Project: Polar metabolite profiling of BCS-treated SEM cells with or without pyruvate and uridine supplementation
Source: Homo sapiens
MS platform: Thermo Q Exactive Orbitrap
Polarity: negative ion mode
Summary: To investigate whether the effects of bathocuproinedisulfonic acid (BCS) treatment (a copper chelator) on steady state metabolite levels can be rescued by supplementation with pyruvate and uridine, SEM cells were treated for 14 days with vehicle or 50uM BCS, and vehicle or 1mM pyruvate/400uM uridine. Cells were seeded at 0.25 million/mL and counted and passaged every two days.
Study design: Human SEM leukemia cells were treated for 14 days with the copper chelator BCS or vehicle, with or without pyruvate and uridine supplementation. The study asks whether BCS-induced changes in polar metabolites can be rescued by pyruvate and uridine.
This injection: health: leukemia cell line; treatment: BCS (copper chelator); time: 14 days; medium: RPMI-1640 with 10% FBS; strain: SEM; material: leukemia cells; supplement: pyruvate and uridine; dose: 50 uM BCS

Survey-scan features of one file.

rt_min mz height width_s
9.68 157.014 8.7e4 9
9.68 358.092 7.3e4 13
9.68 159.103 6.9e4 16
9.68 94.030 6.3e4 13
9.68 211.001 5.7e4 10
9.68 92.025 5.7e4 10
9.70 435.078 6.9e5 15
9.70 130.051 5.2e5 10
9.70 320.063 9.1e4 16
9.70 173.046 7.9e4 13
9.70 127.040 7.6e4 16
9.70 86.025 6.6e4 21
9.70 351.094 6.1e4 6
9.70 153.019 5.5e4 10
9.72 257.981 4.0e5 3
9.72 534.122 1.5e5 9
9.73 112.988 9.0e5 4
9.73 154.027 7.0e5 13
9.73 136.040 2.3e5 22
9.73 114.020 2.2e5 15
9.73 350.073 2.1e5 7
9.73 261.073 1.1e5 11
9.73 118.041 1.1e5 161
9.73 228.064 1.0e5 9
9.73 213.150 7.4e4 28
9.73 173.118 6.9e4 19
9.73 111.020 6.3e4 13
9.73 112.040 6.0e4 22
9.75 436.082 1.2e5 13
9.75 137.041 1.1e6 4
9.75 145.014 8.9e5 9
9.75 168.043 6.2e5 13
9.75 171.103 3.3e5 506
9.75 152.012 1.6e5 13
9.75 242.080 1.5e5 10
9.75 337.094 9.6e4 7
9.75 568.130 8.2e4 12
9.75 156.030 8.1e4 12
9.75 198.060 6.9e4 13
9.78 78.959 4.1e5 10
9.78 122.985 3.0e5 13
9.78 134.047 2.1e5 15
9.78 550.117 1.9e5 13
9.78 280.035 1.6e5 7
9.78 95.962 8.5e4 9
9.78 131.083 8.2e4 12
9.78 163.113 7.1e4 28
9.78 100.986 6.4e4 10
9.78 174.088 5.9e4 7
9.78 226.049 5.5e4 9
9.80 374.086 2.0e5 14
9.80 300.049 1.4e5 10
9.80 218.035 1.4e5 12
9.80 184.038 1.2e5 9
9.80 392.096 6.1e4 18
9.80 113.036 5.5e4 10
9.83 257.981 6.6e5 4
9.83 175.033 4.4e5 7
9.83 358.047 1.1e5 3
9.83 159.030 7.0e4 18
9.83 205.035 6.7e4 12
9.83 308.981 5.6e4 4
9.85 306.985 6.6e5 4
9.85 393.048 1.0e6 4
9.85 78.959 3.3e5 6
9.85 392.053 2.6e5 4
9.85 197.979 1.8e5 6
9.85 175.035 1.4e5 6
9.85 220.147 6.8e4 12
9.85 409.008 6.8e4 5
9.85 167.037 6.3e4 12
9.85 129.024 5.4e4 6
9.87 686.125 4.4e5 10
9.88 303.045 5.8e4 15
9.88 249.062 5.5e4 16
9.90 525.036 2.4e5 13
9.90 251.024 2.2e5 11
9.90 689.128 1.2e5 10
9.90 267.072 9.0e4 12
9.90 154.003 8.8e4 9
9.90 334.126 8.0e4 9
9.90 197.057 7.4e4 15
9.90 275.041 7.0e4 16
9.90 197.913 7.0e4 36
9.90 147.036 6.9e4 7
9.90 198.060 6.8e4 12
9.90 92.025 6.4e4 13
9.90 114.056 5.9e4 7
9.90 156.001 5.9e4 10
9.90 177.040 5.8e4 6
9.92 473.081 1.3e5 12
9.93 307.065 1.2e6 10
9.93 191.010 1.5e5 6
9.93 74.025 6.7e4 18
9.93 678.078 6.5e4 6
9.93 319.040 5.9e4 12
9.93 236.037 5.5e4 4
9.95 71.014 3.8e5 18
9.95 675.073 2.8e5 7
9.95 197.977 1.8e5 30
